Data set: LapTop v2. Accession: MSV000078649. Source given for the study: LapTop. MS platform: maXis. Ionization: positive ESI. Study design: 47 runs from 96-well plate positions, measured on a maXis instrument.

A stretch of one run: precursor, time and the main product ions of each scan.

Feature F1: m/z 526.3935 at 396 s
strong (>30%): 451.3164 523.3622 189.0879 109.1015 524.3530 191.1718 273.1030 239.1799 409.2600 245.9000

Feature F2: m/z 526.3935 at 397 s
strong (>30%): 109.1005 175.1414 491.3614 523.3905 203.1488 209.1213 224.2258 197.0868 337.2740 377.2113

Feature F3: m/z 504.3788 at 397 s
strong (>30%): 501.3727 293.2031 233.1164 502.3755 461.2865 502.3302 263.1267 369.2419 454.6733 221.1367

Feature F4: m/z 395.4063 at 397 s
strong (>30%): 159.1171 145.0996 133.1021 147.1155 109.0996 157.1033
medium (5-30%): 187.1495 129.0692 185.1324 105.0711

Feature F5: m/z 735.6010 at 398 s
strong (>30%): 733.4664 732.4613 163.0723 265.1272 377.8218 133.0634 181.1020 436.1581 137.1353 109.0973

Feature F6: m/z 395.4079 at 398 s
strong (>30%): 145.1009 105.0694 159.1172 131.0840 147.1129 95.0861 117.0699 130.0750 143.0841 157.1001

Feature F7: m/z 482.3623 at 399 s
strong (>30%): 480.3106 479.3290 145.1007 479.3646 357.2424 480.3424 187.1465 177.1646 201.1595 474.2184

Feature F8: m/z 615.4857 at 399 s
strong (>30%): 318.2126 335.2303 613.3680 325.1961 303.1540 319.2201 289.1451 546.3415 319.1896 549.3748

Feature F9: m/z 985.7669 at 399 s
strong (>30%): 982.6343 156.0966 391.2824 110.0715 983.5549 437.2359 572.6375 600.3991 361.9058 129.9502

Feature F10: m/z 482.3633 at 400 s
strong (>30%): 479.3240 171.1171 293.2179 141.8155 478.1058 137.1002 185.1327 479.2656 150.0324 415.3685

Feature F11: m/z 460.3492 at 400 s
strong (>30%): 442.3524 458.3474 205.0320 457.7904 118.0988 273.1880 135.1144 311.6992 133.1026 193.1313

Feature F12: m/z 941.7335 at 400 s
strong (>30%): 321.2539 589.3647 687.4539 159.1147 279.1893 651.4247 939.5809 817.4156 350.7387 664.3661

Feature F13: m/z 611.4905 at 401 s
strong (>30%): 317.2074 318.2102
medium (5-30%): 567.3581 609.4026 441.3267 551.3210 609.3219 608.4145 344.2665 333.2068

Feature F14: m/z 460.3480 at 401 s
strong (>30%): 457.3587 121.0976 421.1921 234.2384 441.3283 449.1265 458.3628 159.1171 455.2833 184.0707

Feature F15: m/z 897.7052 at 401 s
strong (>30%): 895.5601 271.1113 155.1028 133.1085 682.3949 427.2183 147.1188 291.1905 825.8282 440.3077

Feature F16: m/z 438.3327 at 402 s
strong (>30%): 436.2820 137.1340 435.3316 375.2744 368.2538 309.6626 373.2643 104.0698 162.1413 422.9201

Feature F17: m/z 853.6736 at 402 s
strong (>30%): 851.5330 427.2085 639.3823 583.4125 664.4528 635.3861 293.1858 505.3004 137.0955 224.1003

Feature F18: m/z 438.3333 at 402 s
strong (>30%): 177.1364 279.2292 107.0856 123.1180 124.1253 163.1560 110.1319 137.1328 435.7674 229.2077

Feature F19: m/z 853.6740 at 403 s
strong (>30%): 489.3193 583.2929 615.4278 437.2256 851.5417 258.2016 106.0715 275.2362 654.3937 850.6019

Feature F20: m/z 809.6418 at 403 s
strong (>30%): 184.0717 124.9984 179.0683 807.4782 807.5381 167.1012 121.0692
medium (5-30%): 227.1561 313.1720 339.0619

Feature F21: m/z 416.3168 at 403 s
strong (>30%): 414.3412 219.1332 413.3868 203.1486 323.2959 413.3203 119.0863 413.2711 166.1079 361.0699

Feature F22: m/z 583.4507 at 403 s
strong (>30%): 581.3293 581.3926 325.1900 563.3577 580.4224 423.1249 545.8484 167.1244 109.1024 229.7590

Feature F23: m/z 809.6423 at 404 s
strong (>30%): 184.0727
medium (5-30%): 185.0743 807.5212 659.4715 365.1583 705.4376 483.3595 806.9294 343.2292 471.3339

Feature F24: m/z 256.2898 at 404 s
strong (>30%): 94.0620 210.2239 128.0708 162.9578 169.0915 144.1409 186.1921 241.8409 250.8920 163.1508

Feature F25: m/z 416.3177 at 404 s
strong (>30%): 365.3143 413.3728 413.3137 98.0336 273.2537 321.6995 413.7732 177.1205 325.6922 93.0676

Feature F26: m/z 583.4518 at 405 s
strong (>30%): 581.3711 581.3239 563.3312 231.1429 197.0831 253.1599 259.2378 262.2497 424.5208 469.3199

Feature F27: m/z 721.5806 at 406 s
strong (>30%): 719.5089 719.4521 465.3314 717.4794 286.1297 333.2340 523.4118 719.3959 678.4791 719.9515

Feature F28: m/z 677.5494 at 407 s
strong (>30%): 675.4409 278.2132 132.0896 383.2986 674.4073 165.0868 171.0952 109.1039 149.0984 187.0586

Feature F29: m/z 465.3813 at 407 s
strong (>30%): 356.2494 183.0981 54.9834 229.1534 267.1640 209.0836 159.1246 148.1118 106.0673 153.0727

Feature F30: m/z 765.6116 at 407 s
strong (>30%): 763.4937 389.2312 183.0981 631.4206 465.3303 589.3812 762.4822 762.0553 137.0978 95.0501

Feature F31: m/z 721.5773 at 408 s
strong (>30%): 719.4600 184.0861 651.4572 719.5370 391.2807 394.2471 250.1187 135.0773 323.1919 177.1620

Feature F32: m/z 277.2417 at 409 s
strong (>30%): 151.0646 150.0543 166.0860
medium (5-30%): 106.0680 151.0865 262.1530 150.0980 275.1139 167.0882 219.1006

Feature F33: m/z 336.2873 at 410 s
strong (>30%): 224.1287 150.0922 195.0883
medium (5-30%): 109.1034 225.1323 107.0835 148.9916 67.9180 144.1623 194.0831

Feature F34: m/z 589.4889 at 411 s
strong (>30%): 411.3608
medium (5-30%): 412.3647 157.1012 109.0997 317.1727 393.3490 149.0985 587.3848 133.1000 107.0515

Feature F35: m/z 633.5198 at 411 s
strong (>30%): 631.4172 353.2617 333.1638 334.1680 629.4306 491.3292 317.1646
medium (5-30%): 239.2656 144.0717 264.7838

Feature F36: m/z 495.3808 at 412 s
strong (>30%): 493.3401 492.3296 473.3176 175.0728 107.0815 477.3452 175.1517 226.9583 439.2612 139.0677

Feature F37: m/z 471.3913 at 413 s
strong (>30%): 161.1328 191.1784 147.1157 119.0811 131.0892 109.1011 123.1117 205.1546 49.9760
medium (5-30%): 94.0737

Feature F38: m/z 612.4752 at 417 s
strong (>30%): 317.1737 147.1142 203.0547 369.2743 610.4304 318.1825 544.5070 316.1564 509.7137 581.3578

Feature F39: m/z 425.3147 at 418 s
strong (>30%): 423.3049 170.0030 109.0640 169.0476 93.9579 131.0882 336.2300 161.1302 217.0892 149.1325

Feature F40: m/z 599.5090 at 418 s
strong (>30%): 155.1068 159.1172 153.0826 597.4008 505.3481 138.8685 171.1145 108.0880 169.1122 227.1291

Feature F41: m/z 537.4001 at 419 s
strong (>30%): 535.3613 185.1325 187.1185 217.1155 299.0751 534.3469 383.2209 111.9571 315.1987 264.1596

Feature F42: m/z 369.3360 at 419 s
strong (>30%): 147.8966 261.1624 100.9692 162.8918 349.1986 140.8344 304.7103 151.0034 313.0101 349.1726

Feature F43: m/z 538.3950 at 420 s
strong (>30%): 535.3969 536.3928 535.3474 499.3334 493.3524 536.3480 385.3220 169.1045 167.1115 447.3080

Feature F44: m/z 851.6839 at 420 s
strong (>30%): 849.5606 848.5042 733.4277 650.1022 653.3512 791.4834 242.2059 106.0694 242.9678 362.1438

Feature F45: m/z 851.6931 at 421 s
strong (>30%): 849.5699 547.3689 849.5579 156.0866 309.1837 849.4852 484.7029 181.1232 374.2316 396.2026

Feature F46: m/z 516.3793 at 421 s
strong (>30%): 513.3615 514.3696 321.3004 97.9824 434.1128 190.2352 147.1207 478.2887 348.4262 209.1442

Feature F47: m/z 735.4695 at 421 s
strong (>30%): 733.5046 615.4426 735.4791 731.4576 421.2277 423.3542 211.0927 266.1046 349.2805 476.5594

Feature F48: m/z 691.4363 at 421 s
strong (>30%): 689.4644 571.4174 689.4267 687.4796 289.1415 365.1376 375.2104 552.3909 417.2241
medium (5-30%): 133.0697

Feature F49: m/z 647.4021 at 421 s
strong (>30%): 645.4228 644.4474 527.4018 325.2655 645.4335 233.0229 335.2185 377.2304 201.1103 177.1417

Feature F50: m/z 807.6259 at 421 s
strong (>30%): 184.0737 804.5305 463.2671 433.3343 804.4766 803.4758 793.4990 805.4879 168.1826 654.3278

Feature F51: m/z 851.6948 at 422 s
strong (>30%): 847.6107 849.5502 177.0993 441.2557 477.3366 405.2424 439.3405 166.1310 848.5143 256.1352

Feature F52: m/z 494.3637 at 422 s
strong (>30%): 491.3387 183.0633 492.3376 313.2741 382.2795 101.0612 177.0941 220.1116 271.2589 117.0230

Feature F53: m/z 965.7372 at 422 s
strong (>30%): 963.6848 963.5473 267.1401 310.1775 421.2882 963.5889 506.3877 567.3832 961.5771 962.6516

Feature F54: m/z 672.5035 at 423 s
strong (>30%): 669.4278 670.4216
medium (5-30%): 423.3213 211.0903 483.3116 455.3516 670.7988 181.0857 354.1621 325.1937

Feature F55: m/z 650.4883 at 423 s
strong (>30%): 647.4245 648.4427 648.4082 647.4638 648.1121 309.1661 181.0830 281.1320 337.0992 591.4568

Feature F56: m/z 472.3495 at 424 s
strong (>30%): 199.0956 472.3543 195.1012 217.1109 313.2787 470.3615 402.3613 187.1539 138.9952 293.2030

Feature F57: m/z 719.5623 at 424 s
strong (>30%): 717.4993 716.4425 716.4784 149.0973 391.2914 436.3029 361.2097 444.1970 717.4132 265.1074

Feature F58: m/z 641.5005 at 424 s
strong (>30%): 639.4107 638.4197 433.3370 351.2230 365.1343 147.0842 451.3225 337.1141 275.1900 637.4572

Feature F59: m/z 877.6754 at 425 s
strong (>30%): 875.5712 873.6700 159.1799 397.1648 507.3187 553.3024 873.5672 326.0620 221.0892 137.0641

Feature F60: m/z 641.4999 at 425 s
strong (>30%): 639.4115 453.3356 330.1610 317.1766
medium (5-30%): 161.1342 455.3473 157.0987 287.1296 186.1215 566.3256
